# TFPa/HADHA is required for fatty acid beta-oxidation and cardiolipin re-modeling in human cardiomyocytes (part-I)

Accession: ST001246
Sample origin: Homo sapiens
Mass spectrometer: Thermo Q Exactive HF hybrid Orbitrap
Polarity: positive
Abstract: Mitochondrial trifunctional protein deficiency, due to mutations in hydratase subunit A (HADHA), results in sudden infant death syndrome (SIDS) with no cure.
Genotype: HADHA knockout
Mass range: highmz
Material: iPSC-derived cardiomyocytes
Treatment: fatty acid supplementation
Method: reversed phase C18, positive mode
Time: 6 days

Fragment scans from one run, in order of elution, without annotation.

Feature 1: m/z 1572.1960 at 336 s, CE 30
m/z,height [%]
184.0735,100
786.6008,20
86.0964,11
1572.1871,8
125.0002,6
304.1985,4

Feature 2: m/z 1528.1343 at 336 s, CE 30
m/z,height [%]
184.0734,100
760.5856,20
86.0965,9
124.9998,5

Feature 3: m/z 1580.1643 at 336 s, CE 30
m/z,height [%]
184.0734,100
812.6133,14
86.0964,8

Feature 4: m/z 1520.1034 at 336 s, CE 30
m/z,height [%]
627.5352,100
363.2891,54
184.0731,36
341.3043,31
390.2760,25
95.0856,24
81.0700,20
93.0698,15
91.0544,12
79.0543,11

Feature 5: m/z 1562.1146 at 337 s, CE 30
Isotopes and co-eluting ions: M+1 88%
m/z,height [%]
653.5502,100
627.5349,71
184.0735,24
341.3047,18
95.0855,10
794.5964,9
81.0700,9
91.0543,8
119.0854,6
109.1015,6

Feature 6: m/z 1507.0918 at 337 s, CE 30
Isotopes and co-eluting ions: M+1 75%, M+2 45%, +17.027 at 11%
m/z,height [%]
627.5345,100
628.5394,85
184.0736,67
361.2733,50
341.3051,38
378.2768,30
95.0854,22
362.2761,19
304.2032,18
119.0853,17

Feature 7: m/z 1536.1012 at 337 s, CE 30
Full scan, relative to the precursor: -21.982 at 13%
m/z,height [%]
627.5345,100
341.3050,25
95.0855,9
81.0699,8
91.0542,7
119.0856,6
71.0856,5
768.5531,5
105.0699,5
85.1013,5

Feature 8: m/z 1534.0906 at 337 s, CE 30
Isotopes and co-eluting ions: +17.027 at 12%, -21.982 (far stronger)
m/z,height [%]
790.5355,100
766.5367,64
164.0082,61
603.5345,61
649.5161,58
120.9663,44
184.0736,43
625.5152,22
627.5298,21
747.4848,20

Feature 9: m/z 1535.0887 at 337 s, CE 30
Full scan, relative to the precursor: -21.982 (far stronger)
m/z,height [%]
164.0082,100
120.9661,85
790.5330,79
791.5414,74
184.0735,70
603.5336,64
649.5156,52
766.5305,50
767.5415,49
604.5393,48

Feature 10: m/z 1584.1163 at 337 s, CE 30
m/z,height [%]
627.5360,100
628.5410,84
341.3055,46
184.0739,43
164.0088,38
816.5431,38
120.9662,30
304.1933,25
95.0857,18
653.5472,14

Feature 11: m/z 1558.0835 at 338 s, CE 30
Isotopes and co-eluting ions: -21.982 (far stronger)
m/z,height [%]
790.5352,100
627.5347,46
649.5169,43
164.0083,24
120.9662,20
747.4933,16
184.0733,14
341.3050,12

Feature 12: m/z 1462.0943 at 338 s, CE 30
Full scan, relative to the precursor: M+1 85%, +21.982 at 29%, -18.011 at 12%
m/z,height [%]
184.0734,100
603.5362,18
577.5190,16
718.5732,14
86.0965,10
304.2000,7

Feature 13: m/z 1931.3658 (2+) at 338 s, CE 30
m/z,height [%]
790.5347,100
627.5351,83
649.5159,40
791.5381,39
164.0084,31
120.9662,23
341.3056,21
768.5497,19
628.5379,18
747.4937,18

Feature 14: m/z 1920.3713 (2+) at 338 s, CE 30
m/z,height [%]
627.5338,100
790.5352,38
341.3055,35
628.5392,34
791.5426,25
768.5521,23
603.5344,22
184.0732,20
164.0081,20
649.5165,20

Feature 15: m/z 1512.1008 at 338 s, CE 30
m/z,height [%]
603.5345,100
627.5344,88
184.0734,28
341.3049,24
95.0854,12
744.5875,9
81.0699,9
109.1013,6
83.0855,6
265.2532,5

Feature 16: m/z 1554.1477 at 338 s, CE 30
m/z,height [%]
184.0735,100
787.6047,13
786.6011,13
185.0771,7
86.0965,6

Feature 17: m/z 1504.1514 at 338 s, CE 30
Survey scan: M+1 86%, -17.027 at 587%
m/z,height [%]
184.0734,100
760.5821,13
86.0965,9
304.2182,6
786.5930,5
1504.1527,5
744.5917,5
124.9998,4

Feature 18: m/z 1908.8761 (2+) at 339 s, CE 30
m/z,height [%]
627.5357,100
628.5377,42
603.5314,40
768.5502,35
790.5353,35
184.0738,33
341.3051,23
604.5333,22
791.5378,21
649.5206,20

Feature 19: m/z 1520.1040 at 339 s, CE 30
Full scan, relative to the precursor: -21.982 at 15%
m/z,height [%]
627.5355,100
363.2897,45
184.0734,30
341.3053,26
390.2758,21
81.0701,17
95.0854,15
79.0543,9
653.5503,9
304.1944,9

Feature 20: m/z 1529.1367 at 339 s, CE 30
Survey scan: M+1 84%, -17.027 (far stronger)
m/z,height [%]
184.0734,100
760.5864,18
761.5901,14
86.0963,8
304.2144,8
185.0760,6

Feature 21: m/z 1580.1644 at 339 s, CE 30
m/z,height [%]
184.0734,100
812.5087,14
812.6273,7
86.0963,5
304.2014,5
786.5992,4

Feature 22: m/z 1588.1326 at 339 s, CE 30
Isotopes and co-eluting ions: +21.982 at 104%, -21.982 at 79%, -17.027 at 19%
m/z,height [%]
653.5512,100
654.5556,80
184.0734,53
304.1977,27
304.2360,19
95.0858,19
710.6304,15
680.5732,15
1384.9675,15
1384.1670,15

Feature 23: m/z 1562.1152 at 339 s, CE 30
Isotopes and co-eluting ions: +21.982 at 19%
m/z,height [%]
653.5504,100
627.5350,69
341.3051,17
184.0736,10
95.0857,10
81.0699,8
91.0543,8
71.0858,6
85.1014,6
109.1013,5

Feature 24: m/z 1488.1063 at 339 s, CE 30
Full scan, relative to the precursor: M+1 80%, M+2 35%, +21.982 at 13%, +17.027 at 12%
m/z,height [%]
184.0734,100
603.5343,41
744.5886,13
86.0965,10
720.5891,7
125.0002,5
95.0855,4

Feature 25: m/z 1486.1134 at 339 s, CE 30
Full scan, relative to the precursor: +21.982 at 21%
m/z,height [%]
184.0735,100
577.5181,39
627.5355,34
718.5748,30
341.3056,9
86.0964,6
304.1936,6
742.5647,4

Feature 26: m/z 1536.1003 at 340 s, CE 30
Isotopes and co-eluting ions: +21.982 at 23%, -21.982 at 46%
m/z,height [%]
627.5345,100
341.3046,23
95.0855,9
91.0544,7
768.5575,5
81.0699,5
71.0857,4
105.0699,4
85.1012,4

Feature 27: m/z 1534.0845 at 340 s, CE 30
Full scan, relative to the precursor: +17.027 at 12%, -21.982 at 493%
m/z,height [%]
184.0734,100
766.5506,87
790.5361,76
164.0083,52
603.5344,44
649.5162,41
120.9663,35
146.9818,21
707.4980,20
86.0964,18

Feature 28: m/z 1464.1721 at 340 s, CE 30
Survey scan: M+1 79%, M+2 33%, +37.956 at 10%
m/z,height [%]
184.0734,100
720.5906,12
86.0965,10
124.9998,5
744.5887,4

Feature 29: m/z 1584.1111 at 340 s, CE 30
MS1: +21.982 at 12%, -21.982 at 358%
m/z,height [%]
184.0739,100
627.5314,74
304.2180,74
816.5493,64
120.9661,58
791.5388,55
164.0080,33
628.5353,28
817.5569,28
790.5352,26

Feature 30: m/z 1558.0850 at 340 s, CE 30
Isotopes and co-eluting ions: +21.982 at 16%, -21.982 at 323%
m/z,height [%]
184.0734,100
790.5344,29
649.5156,17
627.5350,17
86.0964,11
185.0771,9
164.0084,8
120.9663,7
747.4882,5
745.5967,4

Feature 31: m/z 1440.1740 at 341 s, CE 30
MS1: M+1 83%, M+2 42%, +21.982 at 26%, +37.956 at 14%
m/z,height [%]
184.0734,100
720.5899,21
86.0965,9
1440.1677,8

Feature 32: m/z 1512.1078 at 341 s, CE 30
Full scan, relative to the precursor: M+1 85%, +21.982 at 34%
m/z,height [%]
184.0734,100
603.5347,44
627.5349,41
744.5886,20
341.3053,11
86.0964,10
95.0855,9
81.0699,7
768.5632,5
146.9821,4

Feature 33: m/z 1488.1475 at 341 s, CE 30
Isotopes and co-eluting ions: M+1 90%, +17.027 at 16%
m/z,height [%]
184.0734,100
744.5897,19
603.5344,18
86.0964,8
720.5916,6

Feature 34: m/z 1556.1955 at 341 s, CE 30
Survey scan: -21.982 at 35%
m/z,height [%]
184.0734,100
86.0965,11
812.6283,9
744.5908,6
124.9998,6

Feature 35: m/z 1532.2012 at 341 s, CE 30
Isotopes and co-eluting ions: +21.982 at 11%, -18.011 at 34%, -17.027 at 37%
m/z,height [%]
184.0734,100
86.0965,10
720.5896,10
812.6145,6
124.9998,6
1532.1973,5

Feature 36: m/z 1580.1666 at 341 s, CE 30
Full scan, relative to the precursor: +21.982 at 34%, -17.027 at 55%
m/z,height [%]
184.0734,100
812.6238,17
86.0965,13
304.2197,9
146.9821,9
125.0006,6

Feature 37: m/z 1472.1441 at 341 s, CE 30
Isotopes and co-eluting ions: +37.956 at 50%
m/z,height [%]
184.0734,100
720.5901,26
86.0964,7

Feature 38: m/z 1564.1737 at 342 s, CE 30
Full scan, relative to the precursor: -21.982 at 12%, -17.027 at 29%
m/z,height [%]
184.0734,100
813.6260,9
86.0964,8
812.6238,7
185.0765,7
124.9997,4

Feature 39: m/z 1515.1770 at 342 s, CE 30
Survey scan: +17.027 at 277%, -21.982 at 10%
m/z,height [%]
184.0734,100
86.0965,11
185.0767,7
124.9999,5
721.5894,5
720.5910,5
1515.1722,4

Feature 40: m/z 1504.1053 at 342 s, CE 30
m/z,height [%]
389.3051,100
184.0735,59
364.2607,37
611.5410,14
81.0699,12
95.0857,10
266.2840,9
752.5515,8
121.1013,8
93.0699,8

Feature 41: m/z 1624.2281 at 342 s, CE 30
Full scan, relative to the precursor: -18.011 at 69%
m/z,height [%]
184.0734,100
812.6173,12
813.6182,11
86.0964,11
124.9998,6
185.0766,5

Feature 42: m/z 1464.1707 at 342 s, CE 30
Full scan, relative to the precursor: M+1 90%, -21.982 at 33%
m/z,height [%]
184.0734,100
720.5898,15
86.0965,7
744.5910,5
1464.1661,4
124.9998,4

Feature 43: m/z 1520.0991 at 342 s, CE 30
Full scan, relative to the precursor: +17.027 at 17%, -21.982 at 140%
m/z,height [%]
184.0734,100
627.5359,36
389.3058,18
603.5321,11
768.5695,10
86.0964,9
341.3059,8
364.2607,7
385.2737,7
164.0086,6

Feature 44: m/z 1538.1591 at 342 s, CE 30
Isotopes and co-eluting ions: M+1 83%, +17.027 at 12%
m/z,height [%]
184.0734,100
794.6055,11
812.6158,11
86.0964,9
744.5893,7
786.6002,4

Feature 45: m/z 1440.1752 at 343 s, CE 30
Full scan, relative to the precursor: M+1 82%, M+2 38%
m/z,height [%]
184.0735,100
721.5962,8
720.5826,8
86.0965,7
124.9997,6
185.0768,6
304.2122,5

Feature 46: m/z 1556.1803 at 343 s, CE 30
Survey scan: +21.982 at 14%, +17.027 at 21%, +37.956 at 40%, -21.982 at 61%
m/z,height [%]
184.0734,100
812.6152,19
86.0964,7
744.5920,6

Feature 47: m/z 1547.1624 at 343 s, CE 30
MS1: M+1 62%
m/z,height [%]
184.0734,100
86.0968,9
794.6036,7
304.2045,6
795.6097,6
185.0771,6
124.9997,5

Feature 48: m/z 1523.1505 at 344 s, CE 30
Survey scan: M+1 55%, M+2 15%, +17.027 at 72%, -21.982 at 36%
m/z,height [%]
184.0734,100
629.5483,13
630.5536,11
86.0964,10
185.0768,9
770.6120,9
771.6000,8
389.3040,8
304.2061,8
124.9997,5

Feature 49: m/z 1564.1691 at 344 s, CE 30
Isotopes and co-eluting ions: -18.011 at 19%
m/z,height [%]
184.0734,100
812.6178,13
813.6198,13
86.0965,10
185.0769,6
125.0000,5

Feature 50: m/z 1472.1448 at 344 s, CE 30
m/z,height [%]
184.0733,100
720.5907,21
746.6052,8
86.0964,5
604.5330,4

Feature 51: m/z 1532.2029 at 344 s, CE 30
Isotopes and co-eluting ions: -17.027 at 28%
m/z,height [%]
184.0734,100
720.5900,11
86.0965,10
1532.1967,7
124.9997,5
812.6168,5

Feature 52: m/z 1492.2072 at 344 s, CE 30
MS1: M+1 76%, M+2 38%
m/z,height [%]
184.0734,100
746.6056,18
86.0965,9
1492.2073,6
124.9998,5

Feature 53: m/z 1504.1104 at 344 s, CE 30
m/z,height [%]
389.3049,100
364.2610,37
611.5395,15
81.0699,13
266.2843,10
95.0856,10
93.0699,10
752.5602,9
79.0542,8
121.1011,7

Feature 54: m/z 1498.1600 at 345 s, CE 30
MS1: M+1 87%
m/z,height [%]
184.0734,100
746.6058,19
86.0965,7
604.5389,7
603.5342,4

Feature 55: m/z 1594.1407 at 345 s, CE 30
m/z,height [%]
389.3052,100
364.2613,38
611.5403,13
657.5859,13
81.0699,12
93.0698,12
95.0855,12
184.0734,11
304.2136,9
91.0544,9

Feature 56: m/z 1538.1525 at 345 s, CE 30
m/z,height [%]
184.0734,100
812.6168,20
86.0964,9
786.5962,5
124.9998,4
304.2185,4

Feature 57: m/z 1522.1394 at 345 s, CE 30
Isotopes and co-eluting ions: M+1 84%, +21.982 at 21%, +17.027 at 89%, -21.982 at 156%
m/z,height [%]
184.0734,100
629.5495,19
770.6096,15
389.3058,14
86.0963,8
603.5357,8
304.1981,6
746.6047,5
81.0700,5
628.5363,4

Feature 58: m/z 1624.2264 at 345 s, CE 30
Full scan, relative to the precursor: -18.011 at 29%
m/z,height [%]
184.0734,100
812.6157,21
86.0966,10
124.9997,4
304.1973,4

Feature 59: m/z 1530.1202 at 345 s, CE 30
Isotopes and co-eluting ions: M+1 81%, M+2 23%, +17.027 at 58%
m/z,height [%]
389.3052,100
184.0732,59
390.2752,26
364.2616,17
304.2241,9
637.5556,7
95.0857,6
93.0697,6
304.1863,6
86.0964,6

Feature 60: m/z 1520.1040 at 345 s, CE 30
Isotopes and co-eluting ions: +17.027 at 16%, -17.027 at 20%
m/z,height [%]
184.0735,100
768.5875,59
627.5351,34
709.5142,25
86.0966,20
389.3051,16
146.9819,14
304.2048,13
746.5998,9
563.5374,8

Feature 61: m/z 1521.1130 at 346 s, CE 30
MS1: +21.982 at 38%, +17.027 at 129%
m/z,height [%]
184.0733,100
769.5875,26
768.5861,25
628.5367,21
146.9819,20
86.0965,19
627.5303,18
709.5128,17
304.2295,10
304.1899,8

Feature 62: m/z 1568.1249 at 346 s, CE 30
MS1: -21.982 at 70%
m/z,height [%]
184.0732,100
363.2892,88
304.1955,43
364.2583,38
389.3092,13
658.5767,12
95.0855,12
81.0702,10
657.5778,10
723.4642,10

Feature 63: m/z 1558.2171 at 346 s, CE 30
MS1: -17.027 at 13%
m/z,height [%]
184.0734,100
86.0965,9
746.6053,9
812.6167,6
125.0000,5

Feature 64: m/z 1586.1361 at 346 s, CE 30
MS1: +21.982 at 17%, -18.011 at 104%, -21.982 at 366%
m/z,height [%]
184.0732,100
603.5338,47
834.5968,33
86.0963,18
304.2112,16
146.9820,15
775.5179,12
651.5310,11
124.9999,5
712.2781,5

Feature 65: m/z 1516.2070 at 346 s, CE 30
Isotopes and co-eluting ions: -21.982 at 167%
m/z,height [%]
184.0735,100
746.6069,11
86.0965,11
125.0000,5
770.6068,4

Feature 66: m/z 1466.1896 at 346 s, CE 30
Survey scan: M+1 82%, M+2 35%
m/z,height [%]
184.0735,100
746.6013,13
720.5901,12
1466.1808,8
86.0966,8
304.1928,5

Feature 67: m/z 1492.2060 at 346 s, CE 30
m/z,height [%]
184.0735,100
746.6057,23
86.0965,10
1492.2107,8
125.0000,5

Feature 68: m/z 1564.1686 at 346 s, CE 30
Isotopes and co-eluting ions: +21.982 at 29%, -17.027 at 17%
m/z,height [%]
184.0735,100
812.6194,17
86.0967,7
304.2177,6

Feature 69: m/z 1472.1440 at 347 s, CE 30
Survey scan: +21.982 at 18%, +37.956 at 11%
m/z,height [%]
184.0734,100
746.6069,21
304.2249,8

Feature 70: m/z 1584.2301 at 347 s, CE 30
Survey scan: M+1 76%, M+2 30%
m/z,height [%]
184.0735,100
86.0964,10
124.9999,7
304.2201,6
746.6024,6

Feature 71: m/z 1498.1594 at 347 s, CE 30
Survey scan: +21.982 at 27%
m/z,height [%]
184.0735,100
746.6056,19
86.0965,8
125.0000,4

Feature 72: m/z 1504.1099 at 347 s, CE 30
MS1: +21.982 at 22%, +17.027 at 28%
m/z,height [%]
389.3047,100
363.2888,78
390.2769,55
364.2605,44
611.5383,24
304.2020,23
184.0731,21
93.0698,17
81.0698,17
79.0542,16

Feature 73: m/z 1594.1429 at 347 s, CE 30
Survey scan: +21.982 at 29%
m/z,height [%]
363.2898,100
389.3051,97
184.0738,60
390.2758,51
364.2604,35
93.0701,33
611.5410,30
657.5817,28
95.0854,27
81.0701,26

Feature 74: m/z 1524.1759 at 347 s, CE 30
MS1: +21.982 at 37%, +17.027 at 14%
m/z,height [%]
184.0735,100
746.6058,17
86.0964,7
124.9994,5

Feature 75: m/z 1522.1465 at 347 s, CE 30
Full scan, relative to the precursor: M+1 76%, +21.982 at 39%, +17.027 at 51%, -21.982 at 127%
m/z,height [%]
184.0736,100
629.5515,21
304.1953,16
86.0964,9
769.5941,8
768.5793,6
796.5160,5
603.5280,5
125.0000,5
200.2383,4

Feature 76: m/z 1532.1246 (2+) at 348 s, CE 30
m/z,height [%]
184.0737,100
389.3049,28
363.2873,8
95.0854,8
390.3152,7
81.0697,6
390.2679,6
710.6337,6
116.9701,5
135.7549,5

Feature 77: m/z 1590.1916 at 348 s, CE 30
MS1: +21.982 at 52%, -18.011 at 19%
m/z,height [%]
184.0736,100
304.2195,15
838.6283,12
86.0963,4

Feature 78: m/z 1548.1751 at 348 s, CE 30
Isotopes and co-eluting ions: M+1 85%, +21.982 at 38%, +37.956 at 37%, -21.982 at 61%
m/z,height [%]
184.0735,100
796.5099,18
304.2242,14
796.6379,9
770.6010,6
629.5531,5
86.0970,4

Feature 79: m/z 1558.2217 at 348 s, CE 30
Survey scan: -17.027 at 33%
m/z,height [%]
184.0734,100
86.0965,14
304.2231,11
746.6029,5
389.3068,4

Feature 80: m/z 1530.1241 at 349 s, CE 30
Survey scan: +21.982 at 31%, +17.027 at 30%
m/z,height [%]
389.3043,100
184.0733,94
390.2784,54
304.2178,41
363.2892,38
95.0856,21
81.0697,13
637.5503,12
1155.3324,12
328.5230,11

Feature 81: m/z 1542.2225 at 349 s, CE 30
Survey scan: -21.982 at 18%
m/z,height [%]
184.0735,100
86.0966,11
304.1989,9

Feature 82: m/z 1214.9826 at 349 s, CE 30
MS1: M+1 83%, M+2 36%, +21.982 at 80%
m/z,height [%]
264.2688,100
534.5251,29
282.2779,13
304.2226,8
516.5114,4

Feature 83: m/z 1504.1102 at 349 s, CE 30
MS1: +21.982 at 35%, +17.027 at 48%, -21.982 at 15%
m/z,height [%]
363.2919,100
184.0732,85
390.2765,59
389.3047,32
304.2292,30
712.8634,23
611.5385,23
304.1886,21
95.0854,20
292.2982,16

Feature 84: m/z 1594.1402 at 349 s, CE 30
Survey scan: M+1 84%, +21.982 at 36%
m/z,height [%]
184.0734,100
304.2169,32
363.2912,31
390.2760,15
389.3070,11
86.0968,11
657.5782,10
611.5375,9
711.0154,9
1034.1595,9

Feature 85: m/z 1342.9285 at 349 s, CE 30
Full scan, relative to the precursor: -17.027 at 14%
m/z,height [%]
495.2668,100
663.4546,77
551.3295,53
607.3892,45
439.2028,26
304.1985,12
383.1421,7
378.6607,4
1001.2905,4

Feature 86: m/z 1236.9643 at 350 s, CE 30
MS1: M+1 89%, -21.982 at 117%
m/z,height [%]
685.4362,100
574.5167,51
304.1944,5

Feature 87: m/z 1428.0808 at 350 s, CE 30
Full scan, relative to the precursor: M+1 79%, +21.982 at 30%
m/z,height [%]
304.2168,100
313.2754,92
363.2883,81
364.2588,31
710.5755,30
81.0697,29
1287.6152,26
390.2789,26
704.2966,25
937.4150,24

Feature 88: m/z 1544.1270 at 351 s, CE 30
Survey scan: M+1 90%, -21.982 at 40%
m/z,height [%]
184.0732,100
339.2890,82
313.2749,58
304.2032,47
657.5798,24
364.2602,23
390.2796,19
95.0854,16
81.0701,15
561.5264,14

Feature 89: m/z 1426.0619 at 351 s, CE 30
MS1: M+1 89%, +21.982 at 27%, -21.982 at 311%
m/z,height [%]
724.5240,100
164.0087,28
681.4819,26
120.9661,22
304.2082,10
95.0855,8
81.0699,4

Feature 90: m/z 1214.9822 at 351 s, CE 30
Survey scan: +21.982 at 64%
m/z,height [%]
264.2687,100
534.5248,40
304.2109,12
282.2794,10
252.2678,8

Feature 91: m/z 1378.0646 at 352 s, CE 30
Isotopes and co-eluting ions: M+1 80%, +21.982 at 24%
m/z,height [%]
313.2741,100
339.2890,54
1012.7204,49
364.2601,48
304.1935,25
304.2347,19
711.9088,18
95.0856,16
561.5243,12
348.7078,11

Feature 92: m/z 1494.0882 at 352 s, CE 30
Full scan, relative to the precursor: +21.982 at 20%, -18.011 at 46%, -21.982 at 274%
m/z,height [%]
792.5505,100
164.0085,50
120.9662,49
651.5330,40
724.5273,27
304.2052,23
749.5023,20
629.5471,19
184.0738,8
95.0852,5

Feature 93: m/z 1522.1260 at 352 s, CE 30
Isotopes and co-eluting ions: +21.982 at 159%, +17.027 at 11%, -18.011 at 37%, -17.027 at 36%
m/z,height [%]
629.5507,100
304.2147,25
184.0736,25
361.2727,21
93.0700,7
81.0700,6
95.0854,6
511.2967,6
171.8003,6
392.2911,6

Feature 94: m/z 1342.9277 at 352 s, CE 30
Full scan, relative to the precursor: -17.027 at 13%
m/z,height [%]
495.2699,100
663.4537,86
304.2231,77
439.2010,30
607.3834,29
551.3270,25
711.9631,25
304.1855,25
1177.0555,16
578.8933,15

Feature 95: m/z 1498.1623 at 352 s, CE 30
m/z,height [%]
184.0735,100
796.5011,30
746.4949,26
655.5692,22
304.2105,19
167.9795,7
654.5506,7
712.1317,7
86.0964,7
339.2903,5

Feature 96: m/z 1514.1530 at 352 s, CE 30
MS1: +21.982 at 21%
m/z,height [%]
184.0734,100
812.6210,20
86.0965,7
304.2074,6

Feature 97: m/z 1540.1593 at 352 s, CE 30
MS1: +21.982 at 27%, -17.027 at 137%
m/z,height [%]
184.0733,100
629.5501,64
838.6304,14
86.0965,8
304.2224,6
95.0853,5

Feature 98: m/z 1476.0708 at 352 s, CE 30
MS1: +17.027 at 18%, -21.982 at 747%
m/z,height [%]
774.5400,100
731.4984,38
120.9661,30
724.5264,27
164.0086,22
184.0735,20
304.2178,18
681.4782,6
95.0854,6
145.9976,6

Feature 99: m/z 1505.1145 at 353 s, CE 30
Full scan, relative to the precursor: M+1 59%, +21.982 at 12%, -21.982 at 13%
m/z,height [%]
361.2738,100
392.2920,53
362.2773,34
81.0700,24
95.0856,24
294.3158,21
93.0699,18
79.0543,18
393.2951,18
119.0851,18

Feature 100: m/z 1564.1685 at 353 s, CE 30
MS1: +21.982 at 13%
m/z,height [%]
184.0734,100
812.6141,22
86.0966,9
125.0002,4
